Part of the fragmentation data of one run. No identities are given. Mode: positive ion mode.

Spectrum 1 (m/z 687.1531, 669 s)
[
* '351.227','388'
* '380.248','466'
* '389.250','481'
* '409.267','514'
* '438.289','660'
* '438.794','473'
* '447.294','655'
* '467.307','601'
* '496.331','648'
* '496.834','320'
* '505.338','573'
* '525.348','372'
* '563.376','451'
* '621.413','578'
* '667.453','494'
* '667.787','434'
* '679.458','434'
* '685.457','999'
]

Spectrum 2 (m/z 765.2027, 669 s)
[
* '117.095','728'
* '409.264','529'
* '438.292','433'
* '446.288','415'
* '467.306','428'
* '468.298','632'
* '525.352','463'
* '526.341','467'
* '584.886','575'
* '687.146','552'
* '701.472','999'
* '701.824','614'
* '702.151','431'
* '737.497','509'
* '750.514','431'
* '761.757','552'
* '762.012','568'
* '762.259','538'
]

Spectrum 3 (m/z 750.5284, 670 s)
[
* '409.268','435'
* '438.285','375'
* '446.289','378'
* '447.292','395'
* '475.309','285'
* '475.809','276'
* '496.331','316'
* '504.325','405'
* '679.462','281'
* '686.808','355'
* '687.140','476'
* '701.480','837'
* '701.814','999'
* '702.141','748'
* '702.476','315'
* '707.467','295'
* '730.826','480'
* '731.169','425'
]

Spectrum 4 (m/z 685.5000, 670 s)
[
* '175.135','250'
* '380.245','259'
* '389.252','277'
* '409.269','379'
* '438.289','358'
* '447.292','542'
* '467.307','379'
* '496.336','370'
* '505.335','402'
* '525.350','245'
* '563.374','320'
* '621.415','340'
* '679.458','449'
* '681.952','278'
* '682.136','374'
* '682.203','459'
* '682.462','999'
* '682.800','423'
]

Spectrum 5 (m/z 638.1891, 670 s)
[
* '216.925','901'
* '361.227','680'
* '417.262','707'
* '445.278','742'
* '511.335','804'
* '562.362','813'
* '584.362','707'
* '634.410','734'
* '634.685','999'
]

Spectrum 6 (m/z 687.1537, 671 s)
[
* '117.094','325'
* '186.127','220'
* '351.228','220'
* '380.248','409'
* '389.251','498'
* '409.269','483'
* '438.290','489'
* '438.791','338'
* '447.292','534'
* '467.307','462'
* '467.809','297'
* '496.330','427'
* '505.333','406'
* '525.352','281'
* '563.375','306'
* '621.417','384'
* '679.461','472'
* '685.453','999'
]

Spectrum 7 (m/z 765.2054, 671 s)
[
* '117.096','585'
* '409.264','613'
* '410.256','710'
* '438.288','999'
* '438.787','505'
* '447.292','593'
* '467.311','823'
* '496.334','787'
* '497.320','911'
* '505.336','630'
* '613.408','511'
* '686.800','659'
* '687.475','826'
* '701.475','707'
* '701.816','645'
* '702.140','948'
* '750.514','630'
* '762.018','593'
]

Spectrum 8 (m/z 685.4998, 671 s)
[
* '117.094','603'
* '380.246','755'
* '389.251','794'
* '409.267','775'
* '438.289','933'
* '438.790','468'
* '447.293','914'
* '467.309','704'
* '496.330','764'
* '505.334','567'
* '525.353','521'
* '563.375','712'
* '621.418','800'
* '679.460','999'
* '682.136','546'
* '682.205','550'
* '682.462','948'
* '682.803','480'
]

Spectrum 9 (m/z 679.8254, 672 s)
[
* '371.245','278'
* '380.246','559'
* '389.250','460'
* '409.269','904'
* '409.768','293'
* '438.289','999'
* '438.792','439'
* '447.292','703'
* '467.311','687'
* '467.811','295'
* '496.331','679'
* '496.832','404'
* '505.337','331'
* '525.354','383'
* '525.852','272'
* '554.372','362'
* '563.377','290'
* '621.415','264'
]

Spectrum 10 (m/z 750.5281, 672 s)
[
* '409.266','558'
* '417.266','664'
* '438.290','703'
* '446.286','725'
* '453.291','521'
* '475.304','805'
* '482.319','664'
* '496.327','527'
* '504.326','907'
* '563.375','999'
* '686.806','811'
* '687.138','550'
* '687.471','699'
* '701.483','670'
* '701.810','977'
* '702.148','915'
* '735.499','499'
* '737.497','523'
]

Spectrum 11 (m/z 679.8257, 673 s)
[
* '117.094','399'
* '175.136','403'
* '351.226','366'
* '380.248','595'
* '380.749','352'
* '389.251','574'
* '409.266','999'
* '409.771','395'
* '438.288','802'
* '438.789','393'
* '447.293','542'
* '467.311','658'
* '467.813','377'
* '496.331','698'
* '505.333','333'
* '525.351','432'
* '554.374','411'
* '563.376','360'
]

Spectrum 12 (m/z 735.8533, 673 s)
[
* '117.094','320'
* '175.137','167'
* '409.272','220'
* '419.262','167'
* '438.287','211'
* '453.293','211'
* '467.307','289'
* '482.312','313'
* '511.335','272'
* '686.802','723'
* '687.133','999'
* '687.472','513'
* '687.811','312'
* '688.138','214'
* '716.155','393'
* '716.490','364'
* '716.824','202'
* '733.168','414'
]

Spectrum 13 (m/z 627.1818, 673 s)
[
* '176.066','615'
* '232.133','730'
* '598.393','599'
* '613.405','591'
* '624.454','814'
* '624.950','999'
* '625.461','960'
]

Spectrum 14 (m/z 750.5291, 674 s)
[
* '175.135','609'
* '389.252','585'
* '409.268','513'
* '417.266','503'
* '446.288','501'
* '496.332','700'
* '504.323','606'
* '504.831','677'
* '533.848','500'
* '621.420','558'
* '679.463','626'
* '686.803','577'
* '687.138','999'
* '687.477','658'
* '701.477','607'
* '701.812','700'
* '702.154','575'
* '737.502','545'
]

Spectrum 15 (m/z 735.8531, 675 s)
[
* '175.134','253'
* '389.254','297'
* '409.271','350'
* '424.274','235'
* '438.289','303'
* '438.796','252'
* '447.298','277'
* '453.300','478'
* '453.795','234'
* '467.309','348'
* '467.805','269'
* '482.318','268'
* '496.330','462'
* '540.359','253'
* '686.807','624'
* '687.138','999'
* '687.473','633'
* '687.812','346'
]

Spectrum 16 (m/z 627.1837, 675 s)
[
* '624.422','488'
* '624.448','737'
* '624.955','999'
]

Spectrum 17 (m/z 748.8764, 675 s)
[
* '380.246','519'
* '417.263','451'
* '438.291','561'
* '446.284','534'
* '447.288','679'
* '467.312','436'
* '475.310','428'
* '533.343','412'
* '562.376','420'
* '686.802','717'
* '687.140','651'
* '687.471','410'
* '701.806','463'
* '702.139','476'
* '737.504','573'
* '745.176','941'
* '745.506','999'
* '745.839','900'
]

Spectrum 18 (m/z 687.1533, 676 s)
[
* '117.094','219'
* '380.248','251'
* '389.252','313'
* '409.268','329'
* '438.290','488'
* '438.790','240'
* '447.292','369'
* '467.309','430'
* '467.810','236'
* '496.329','370'
* '496.832','197'
* '505.335','284'
* '525.350','253'
* '563.378','291'
* '621.419','278'
* '679.460','392'
* '685.454','999'
]

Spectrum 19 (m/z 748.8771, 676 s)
[
* '388.243','492'
* '438.296','356'
* '446.284','357'
* '447.292','643'
* '460.306','372'
* '467.308','367'
* '475.312','354'
* '496.333','476'
* '504.327','426'
* '533.347','359'
* '679.461','362'
* '686.796','440'
* '687.138','588'
* '701.471','434'
* '737.502','441'
* '745.169','787'
* '745.497','999'
* '745.837','889'
]

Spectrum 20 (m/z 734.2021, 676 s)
[
* '389.251','202'
* '395.256','201'
* '409.265','235'
* '424.272','351'
* '438.292','507'
* '453.293','312'
* '482.314','356'
* '496.330','208'
* '511.341','274'
* '679.461','219'
* '686.802','999'
* '687.136','745'
* '687.475','694'
* '687.803','280'
* '730.832','288'
* '731.166','636'
* '731.493','365'
* '731.833','255'
]

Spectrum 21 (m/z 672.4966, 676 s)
[
* '81.034','322'
* '87.050','230'
* '108.090','293'
* '117.094','523'
* '157.126','334'
* '166.130','201'
* '175.136','356'
* '197.120','228'
* '389.243','271'
* '447.294','230'
* '505.334','300'
* '526.341','239'
* '563.378','302'
* '668.793','201'
* '669.958','241'
* '670.444','615'
* '670.696','692'
* '670.946','999'
]

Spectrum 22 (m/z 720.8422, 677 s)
[
* '132.108','196'
* '175.135','115'
* '389.253','119'
* '447.289','113'
* '496.330','110'
* '701.485','704'
* '701.815','999'
* '702.150','542'
* '702.484','251'
* '703.221','136'
* '717.164','188'
* '717.259','131'
* '717.489','278'
* '717.828','124'
* '718.476','326'
* '718.724','362'
* '718.981','417'
* '719.230','157'
]

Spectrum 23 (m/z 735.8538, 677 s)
[
* '117.094','402'
* '175.136','292'
* '186.127','290'
* '380.246','286'
* '395.251','360'
* '424.276','380'
* '438.290','293'
* '447.296','330'
* '453.295','463'
* '467.311','347'
* '496.328','296'
* '511.338','445'
* '540.358','385'
* '686.801','640'
* '687.139','999'
* '687.472','686'
* '733.490','365'
* '733.738','353'
]

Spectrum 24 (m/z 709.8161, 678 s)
[
* '686.804','841'
* '687.138','999'
* '687.472','668'
* '687.807','320'
* '688.143','111'
* '688.470','49'
* '692.211','21'
* '696.713','29'
* '697.217','18'
* '705.813','17'
* '706.151','137'
* '706.484','220'
* '706.818','243'
* '707.147','78'
* '707.473','117'
* '707.715','108'
* '707.971','126'
* '708.217','55'
]

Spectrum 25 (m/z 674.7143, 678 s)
[
* '99.085','454'
* '108.090','411'
* '117.094','646'
* '175.135','993'
* '233.177','684'
* '313.200','479'
* '380.246','463'
* '389.252','795'
* '409.267','999'
* '438.290','799'
* '447.291','700'
* '467.308','586'
* '496.333','604'
* '505.338','931'
* '525.348','450'
* '563.376','698'
* '621.411','463'
* '671.451','459'
]

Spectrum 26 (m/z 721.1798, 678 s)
[
* '132.105','189'
* '380.251','219'
* '431.777','149'
* '438.288','284'
* '496.330','198'
* '505.337','225'
* '679.453','176'
* '685.698','157'
* '701.479','947'
* '701.812','999'
* '702.145','553'
* '702.485','246'
* '703.217','242'
* '718.472','339'
* '718.722','595'
* '718.981','348'
* '719.231','319'
* '719.481','226'
]

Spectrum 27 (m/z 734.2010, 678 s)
[
* '117.094','360'
* '389.254','386'
* '447.291','331'
* '453.291','526'
* '453.794','282'
* '460.303','294'
* '482.314','324'
* '496.331','296'
* '505.337','318'
* '511.333','296'
* '540.355','336'
* '621.417','342'
* '686.805','953'
* '687.137','999'
* '687.474','671'
* '730.826','373'
* '731.169','445'
* '731.496','287'
]

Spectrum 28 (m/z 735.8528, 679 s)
[
* '117.094','514'
* '366.232','524'
* '389.250','533'
* '395.254','623'
* '409.267','868'
* '438.286','583'
* '467.310','579'
* '482.315','800'
* '496.329','519'
* '505.334','487'
* '511.341','463'
* '511.833','454'
* '540.354','520'
* '687.137','999'
* '687.467','743'
* '732.981','774'
* '733.231','983'
* '733.484','953'
]

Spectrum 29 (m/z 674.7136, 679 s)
[
* '117.094','792'
* '175.136','988'
* '186.125','497'
* '233.177','480'
* '331.207','478'
* '371.240','617'
* '380.249','700'
* '389.253','988'
* '409.266','789'
* '429.286','497'
* '438.290','835'
* '447.294','929'
* '467.308','867'
* '496.330','840'
* '505.335','999'
* '554.372','878'
* '563.378','620'
* '621.410','480'
]

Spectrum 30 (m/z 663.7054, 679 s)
[
* '175.136','310'
* '446.289','301'
* '467.817','307'
* '475.304','352'
* '497.325','327'
* '519.336','252'
* '541.349','605'
* '562.359','278'
* '584.883','304'
* '591.386','259'
* '648.893','285'
* '652.443','275'
* '660.186','440'
* '660.443','999'
* '660.689','547'
* '660.938','394'
* '661.422','278'
* '661.468','559'
]

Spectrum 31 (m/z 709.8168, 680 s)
[
* '117.093','24'
* '686.802','890'
* '687.139','999'
* '687.472','583'
* '687.807','326'
* '688.142','98'
* '688.470','50'
* '706.150','546'
* '706.231','27'
* '706.486','904'
* '706.819','752'
* '707.154','356'
* '707.479','218'
* '707.716','139'
* '707.825','53'
* '707.969','117'
* '708.154','30'
* '708.225','60'
]

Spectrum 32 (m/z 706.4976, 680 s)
[
* '685.958','43'
* '686.454','34'
* '686.723','41'
* '686.803','965'
* '687.138','999'
* '687.475','545'
* '687.806','253'
* '688.138','84'
* '692.215','47'
* '702.487','36'
* '702.821','107'
* '702.977','184'
* '703.154','65'
* '703.228','267'
* '703.474','271'
* '703.728','155'
* '703.982','60'
* '704.219','55'
]

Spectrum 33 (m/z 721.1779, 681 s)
[
* '99.084','565'
* '117.094','724'
* '373.239','512'
* '380.246','468'
* '402.259','728'
* '409.265','713'
* '431.282','545'
* '447.291','582'
* '460.305','686'
* '489.319','485'
* '563.376','527'
* '679.459','624'
* '701.473','999'
* '701.813','678'
* '703.239','472'
* '718.473','636'
* '718.720','492'
* '718.977','592'
]

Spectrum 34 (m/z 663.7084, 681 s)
[
* '133.088','380'
* '417.267','245'
* '425.268','276'
* '475.306','280'
* '482.307','371'
* '533.353','270'
* '541.349','292'
* '555.854','261'
* '562.863','239'
* '577.377','264'
* '584.380','258'
* '599.388','286'
* '627.420','251'
* '660.185','999'
* '660.446','437'
* '660.693','468'
* '661.450','336'
]

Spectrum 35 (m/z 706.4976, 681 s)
[
* '389.255','56'
* '447.287','47'
* '467.307','45'
* '467.814','48'
* '554.375','44'
* '686.473','55'
* '686.805','916'
* '687.138','999'
* '687.473','552'
* '687.808','245'
* '688.144','95'
* '702.818','61'
* '702.975','123'
* '703.226','272'
* '703.477','377'
* '703.734','179'
* '703.975','110'
* '704.221','80'
]

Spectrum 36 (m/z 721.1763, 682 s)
[
* '117.092','587'
* '373.242','640'
* '389.254','623'
* '402.263','766'
* '409.267','616'
* '431.282','588'
* '433.276','575'
* '438.289','960'
* '447.295','901'
* '460.302','777'
* '460.805','632'
* '467.308','999'
* '489.321','732'
* '496.333','897'
* '505.327','526'
* '518.346','640'
* '679.460','632'
* '718.721','628'
]

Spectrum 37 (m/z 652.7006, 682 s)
[
* '158.968','220'
* '176.065','199'
* '226.956','201'
* '381.232','212'
* '432.778','212'
* '453.293','319'
* '482.311','280'
* '526.849','262'
* '540.363','293'
* '619.387','209'
* '649.179','999'
* '649.432','599'
* '649.681','371'
* '650.410','277'
]

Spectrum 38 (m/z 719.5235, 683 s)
[
* '380.246','675'
* '402.262','530'
* '431.284','872'
* '438.294','694'
* '447.293','536'
* '460.302','917'
* '467.311','648'
* '467.813','527'
* '489.320','999'
* '505.338','774'
* '563.373','502'
* '665.445','703'
* '679.461','559'
* '716.155','615'
* '716.488','879'
* '716.820','523'
* '717.159','576'
* '717.491','800'
]

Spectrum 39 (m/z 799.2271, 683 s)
[
* '115.077','440'
* '433.276','428'
* '438.296','604'
* '447.303','576'
* '461.289','489'
* '467.309','629'
* '467.814','436'
* '496.833','428'
* '687.130','510'
* '720.828','473'
* '721.163','703'
* '721.500','613'
* '735.501','999'
* '735.842','637'
* '784.203','452'
* '784.533','493'
* '795.544','510'
* '797.189','477'
]

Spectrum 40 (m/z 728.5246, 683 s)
[
* '175.135','101'
* '395.254','93'
* '419.264','116'
* '438.289','100'
* '482.315','114'
* '489.319','98'
* '686.798','93'
* '687.126','83'
* '687.468','84'
* '706.149','708'
* '706.486','999'
* '706.819','674'
* '707.156','218'
* '707.489','162'
* '725.475','97'
* '726.149','110'
* '726.489','85'
* '726.819','93'
]

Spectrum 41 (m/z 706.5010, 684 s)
[
* '380.246','316'
* '389.253','323'
* '409.269','316'
* '438.286','384'
* '447.293','272'
* '467.309','235'
* '496.333','296'
* '563.377','228'
* '621.418','257'
* '679.463','297'
* '686.803','916'
* '687.139','999'
* '687.471','655'
* '687.806','374'
* '702.979','397'
* '703.223','570'
* '703.477','596'
* '703.725','348'
]

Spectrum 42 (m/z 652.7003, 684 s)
[
* '467.305','351'
* '504.331','359'
* '562.377','500'
* '563.378','388'
* '569.366','367'
* '649.181','623'
* '649.429','999'
* '649.923','380'
* '650.428','582'
]

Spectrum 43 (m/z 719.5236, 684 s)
[
* '117.093','470'
* '380.249','600'
* '389.253','516'
* '402.264','706'
* '409.268','462'
* '431.278','529'
* '438.288','999'
* '447.295','609'
* '460.305','597'
* '467.314','563'
* '489.318','737'
* '496.334','572'
* '525.351','543'
* '549.358','467'
* '621.419','523'
* '665.444','539'
* '679.463','621'
* '716.487','480'
]

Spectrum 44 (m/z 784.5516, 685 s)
[
* '380.249','411'
* '410.252','351'
* '438.281','382'
* '497.319','575'
* '504.328','433'
* '505.336','585'
* '681.454','392'
* '706.149','572'
* '706.488','686'
* '720.818','525'
* '721.160','999'
* '721.504','689'
* '721.838','354'
* '735.495','518'
* '735.836','408'
* '736.168','872'
* '736.512','411'
* '781.529','582'
]

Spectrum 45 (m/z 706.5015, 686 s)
[
* '380.249','530'
* '389.250','456'
* '409.268','673'
* '438.289','925'
* '447.293','555'
* '467.309','695'
* '496.329','566'
* '505.335','490'
* '525.353','481'
* '563.379','490'
* '621.416','428'
* '679.457','613'
* '686.803','998'
* '687.142','892'
* '687.473','553'
* '702.979','466'
* '703.224','874'
* '703.477','999'
]

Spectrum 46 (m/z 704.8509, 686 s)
[
* '117.094','360'
* '380.246','370'
* '389.249','442'
* '409.269','589'
* '438.288','474'
* '447.292','418'
* '467.311','417'
* '496.327','377'
* '505.337','326'
* '621.410','362'
* '679.453','368'
* '686.804','437'
* '701.478','618'
* '701.812','812'
* '702.146','539'
* '702.485','331'
* '702.979','613'
* '703.226','999'
]

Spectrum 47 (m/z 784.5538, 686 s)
[
* '352.217','632'
* '381.236','448'
* '410.258','445'
* '439.277','496'
* '468.805','432'
* '497.321','567'
* '706.151','580'
* '706.487','590'
* '706.826','696'
* '707.155','438'
* '720.827','999'
* '721.158','761'
* '721.496','587'
* '721.838','432'
* '735.510','464'
* '735.833','432'
* '739.500','445'
* '769.852','480'
]

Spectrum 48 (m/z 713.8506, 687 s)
[
* '402.261','180'
* '409.269','129'
* '431.283','195'
* '433.279','122'
* '438.291','147'
* '447.291','110'
* '460.305','206'
* '467.311','146'
* '489.320','196'
* '496.332','136'
* '505.338','107'
* '518.344','141'
* '687.480','107'
* '710.970','515'
* '711.221','999'
* '711.477','946'
* '711.720','487'
* '711.978','208'
]

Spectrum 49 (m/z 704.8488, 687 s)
[
* '380.249','454'
* '389.251','471'
* '409.272','560'
* '438.289','839'
* '438.788','404'
* '447.291','539'
* '467.311','595'
* '467.812','389'
* '496.329','803'
* '505.332','409'
* '525.354','691'
* '563.376','464'
* '621.419','553'
* '679.461','659'
* '701.477','594'
* '701.813','682'
* '702.975','604'
* '703.226','999'
]

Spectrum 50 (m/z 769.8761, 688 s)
[
* '186.126','293'
* '388.247','228'
* '402.258','215'
* '409.265','235'
* '431.275','200'
* '525.352','180'
* '533.343','185'
* '569.381','180'
* '706.152','241'
* '706.492','310'
* '706.817','415'
* '720.831','559'
* '721.160','999'
* '721.492','493'
* '721.830','276'
* '722.173','206'
* '737.511','227'
* '767.194','215'
]

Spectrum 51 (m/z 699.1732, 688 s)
[
* '117.094','317'
* '380.247','608'
* '389.252','464'
* '409.269','999'
* '438.287','785'
* '438.789','367'
* '447.295','606'
* '467.312','887'
* '467.811','464'
* '496.333','665'
* '496.832','394'
* '525.352','542'
* '525.850','305'
* '554.372','450'
* '563.380','339'
* '679.452','410'
* '696.710','671'
* '696.959','363'
]

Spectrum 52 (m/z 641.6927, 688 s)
[
* '402.257','690'
* '446.286','772'
* '496.330','781'
* '639.408','999'
]

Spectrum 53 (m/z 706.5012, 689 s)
[
* '351.228','461'
* '380.246','802'
* '389.251','705'
* '409.269','817'
* '438.290','889'
* '447.293','842'
* '467.306','999'
* '467.814','568'
* '496.330','792'
* '496.831','522'
* '505.331','686'
* '525.352','697'
* '554.372','519'
* '563.376','519'
* '621.421','549'
* '679.461','786'
* '703.224','561'
* '703.475','521'
]

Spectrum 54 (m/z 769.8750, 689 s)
[
* '117.093','510'
* '157.125','354'
* '175.135','378'
* '417.265','555'
* '446.288','451'
* '475.300','435'
* '504.330','392'
* '562.369','539'
* '706.156','943'
* '706.485','697'
* '706.825','482'
* '707.156','357'
* '720.823','950'
* '721.159','999'
* '721.500','907'
* '721.827','354'
* '767.515','347'
* '767.772','350'
]

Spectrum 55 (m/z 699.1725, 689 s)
[
* '117.094','339'
* '175.136','373'
* '351.229','472'
* '380.246','656'
* '389.251','457'
* '409.266','832'
* '409.772','380'
* '438.290','848'
* '438.787','362'
* '447.291','711'
* '467.309','999'
* '467.810','496'
* '496.333','433'
* '505.334','350'
* '525.350','628'
* '554.371','360'
* '583.391','318'
* '696.963','302'
]

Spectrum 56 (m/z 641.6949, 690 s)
[
* '226.959','779'
* '417.771','724'
* '511.346','724'
* '518.351','862'
* '570.863','889'
* '638.424','999'
* '639.400','843'
]

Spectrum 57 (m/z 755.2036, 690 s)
[
* '117.094','168'
* '132.105','231'
* '158.968','137'
* '511.841','161'
* '706.149','738'
* '706.487','999'
* '706.819','948'
* '707.151','345'
* '710.976','170'
* '735.499','547'
* '735.830','388'
* '736.166','151'
* '736.505','151'
* '738.500','155'
* '750.282','139'
* '751.504','165'
* '752.847','155'
* '753.513','195'
]

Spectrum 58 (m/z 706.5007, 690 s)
[
* '380.248','675'
* '389.251','587'
* '409.268','952'
* '409.769','502'
* '438.288','974'
* '438.791','542'
* '447.294','776'
* '467.310','999'
* '467.814','432'
* '496.332','725'
* '496.834','508'
* '505.333','676'
* '525.350','662'
* '554.372','499'
* '563.375','473'
* '621.413','637'
* '679.459','779'
]

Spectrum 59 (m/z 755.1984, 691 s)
[
* '157.124','164'
* '424.274','277'
* '447.297','220'
* '467.301','211'
* '496.333','218'
* '511.335','212'
* '540.355','174'
* '554.380','152'
* '706.152','722'
* '706.487','999'
* '706.815','881'
* '707.153','270'
* '735.491','185'
* '735.843','312'
* '736.173','210'
* '751.500','219'
* '752.516','186'
* '753.193','154'
]

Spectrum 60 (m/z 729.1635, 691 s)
[
* '689.214','13'
* '705.966','13'
* '706.151','935'
* '706.378','15'
* '706.485','999'
* '706.651','16'
* '706.820','681'
* '707.153','360'
* '707.486','153'
* '707.820','29'
* '708.155','14'
* '710.972','17'
* '711.223','33'
* '711.469','21'
* '725.493','49'
* '725.836','56'
* '726.157','30'
* '726.482','40'
]

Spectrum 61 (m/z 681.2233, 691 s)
[
* '409.272','160'
* '438.282','74'
* '438.795','120'
* '468.310','89'
* '496.332','101'
* '518.336','93'
* '656.466','75'
* '663.440','276'
* '663.683','135'
* '663.947','132'
* '664.202','99'
* '677.951','809'
* '678.198','999'
* '678.454','990'
* '678.704','649'
* '678.957','409'
* '679.195','95'
* '679.459','383'
]

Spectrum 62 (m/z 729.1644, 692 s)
[
* '706.023','17'
* '706.150','999'
* '706.265','12'
* '706.485','984'
* '706.819','706'
* '707.155','352'
* '707.486','131'
* '707.821','39'
* '708.160','13'
* '710.974','25'
* '711.230','31'
* '711.473','21'
* '711.734','17'
* '725.499','73'
* '725.834','77'
* '726.162','59'
* '726.496','44'
* '726.830','21'
]

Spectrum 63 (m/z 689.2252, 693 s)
[
* '108.088','56'
* '115.079','35'
* '117.093','64'
* '137.111','39'
* '226.956','37'
* '447.294','36'
* '505.328','44'
* '563.369','56'
* '621.408','49'
* '675.200','44'
* '685.454','35'
* '685.690','96'
* '685.954','54'
* '686.204','66'
* '686.449','54'
* '686.802','850'
* '687.138','999'
* '687.471','665'
]

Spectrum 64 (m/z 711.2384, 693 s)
[
* '351.225','33'
* '389.250','32'
* '438.284','36'
* '467.307','30'
* '489.319','34'
* '525.350','37'
* '687.132','30'
* '692.215','49'
* '692.467','42'
* '706.482','35'
* '706.817','106'
* '707.153','202'
* '707.488','919'
* '707.749','42'
* '707.823','999'
* '708.156','339'
* '708.489','63'
* '709.736','35'
]

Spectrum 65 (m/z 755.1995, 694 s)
[
* '117.095','213'
* '175.138','184'
* '389.252','204'
* '409.269','185'
* '419.261','191'
* '438.287','227'
* '447.293','188'
* '453.291','255'
* '467.313','325'
* '482.819','221'
* '496.335','236'
* '621.418','195'
* '706.154','675'
* '706.485','999'
* '706.824','769'
* '707.152','456'
* '709.464','191'
* '737.504','278'
]

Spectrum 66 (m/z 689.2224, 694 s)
[
* '108.087','59'
* '117.093','79'
* '157.125','67'
* '166.131','72'
* '175.132','58'
* '226.956','82'
* '461.288','68'
* '621.419','79'
* '670.470','63'
* '674.952','70'
* '679.469','62'
* '685.710','106'
* '685.962','84'
* '686.136','64'
* '686.453','80'
* '686.804','948'
* '687.137','999'
* '687.477','546'
]

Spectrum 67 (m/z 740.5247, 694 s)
[
* '132.104','203'
* '380.251','106'
* '409.271','79'
* '431.288','88'
* '438.297','78'
* '699.969','88'
* '706.164','88'
* '720.828','875'
* '721.160','999'
* '721.495','516'
* '721.829','318'
* '722.172','159'
* '722.228','89'
* '736.837','97'
* '736.992','116'
* '737.504','197'
* '738.500','121'
* '738.999','89'
]

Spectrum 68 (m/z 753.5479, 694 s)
[
* '409.268','99'
* '438.297','152'
* '453.295','263'
* '467.310','167'
* '511.332','165'
* '535.341','124'
* '540.355','131'
* '706.150','668'
* '706.486','999'
* '706.815','355'
* '707.155','142'
* '707.486','116'
* '709.478','127'
* '737.493','189'
* '750.174','112'
* '750.502','170'
* '751.005','184'
* '751.503','153'
]

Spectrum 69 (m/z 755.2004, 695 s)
[
* '389.252','243'
* '424.266','247'
* '438.287','372'
* '438.789','279'
* '447.296','215'
* '453.295','212'
* '482.312','443'
* '496.333','349'
* '505.333','240'
* '511.335','402'
* '525.352','254'
* '540.351','232'
* '679.457','266'
* '706.149','635'
* '706.486','990'
* '706.822','999'
* '707.148','359'
* '737.499','313'
]

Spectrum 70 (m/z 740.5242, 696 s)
[
* '389.249','209'
* '409.267','300'
* '438.289','288'
* '496.331','233'
* '525.357','312'
* '547.365','198'
* '665.446','219'
* '720.824','999'
* '721.158','873'
* '721.488','423'
* '721.847','405'
* '722.236','209'
* '723.494','259'
* '736.828','206'
* '736.994','225'
* '737.243','238'
* '737.486','327'
* '738.501','254'
]

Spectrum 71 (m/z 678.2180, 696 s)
[
* '371.236','211'
* '381.733','158'
* '397.247','205'
* '410.266','195'
* '411.271','203'
* '526.342','235'
* '533.340','154'
* '548.347','182'
* '641.691','150'
* '663.685','233'
* '674.427','154'
* '674.694','829'
* '674.950','999'
* '675.201','425'
* '675.446','361'
* '676.467','186'
]

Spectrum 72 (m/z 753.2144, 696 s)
[
* '380.243','315'
* '395.253','273'
* '424.268','553'
* '438.285','311'
* '460.301','256'
* '482.316','255'
* '540.356','294'
* '540.863','251'
* '598.389','263'
* '706.152','930'
* '706.486','999'
* '706.818','406'
* '707.149','352'
* '737.493','273'
* '750.514','466'
* '750.749','305'
* '750.839','264'
* '751.245','258'
]

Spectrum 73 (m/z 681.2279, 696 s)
[
* '497.331','13'
* '663.941','23'
* '666.951','41'
* '667.202','26'
* '667.442','14'
* '667.698','24'
* '677.455','25'
* '677.951','516'
* '678.083','14'
* '678.202','999'
* '678.349','23'
* '678.455','774'
* '678.576','22'
* '678.704','444'
* '678.952','230'
* '679.201','102'
* '679.456','72'
* '679.699','26'
]

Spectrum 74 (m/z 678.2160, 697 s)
[
* '380.246','578'
* '467.311','361'
* '468.299','847'
* '511.324','389'
* '519.839','426'
* '554.869','393'
* '598.391','444'
* '612.913','393'
* '642.435','393'
* '645.646','389'
* '674.699','999'
* '674.946','523'
* '675.196','578'
* '675.461','472'
* '676.465','426'
]

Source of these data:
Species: Mus musculus
Mass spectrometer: impact
Method: LC-MS C18 positive ESI, maXis Impact
Time: day 3 post-infection
Extract: 50% methanol
Latitude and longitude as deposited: 32.84 N, 117.26 W
Health: Chagas disease (infected)
Infection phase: post
Treatment: Trypanosoma cruzi infection (CL+Luc)
Material: feces
Tags: Chagas, fecal, Trypanosoma cruzi
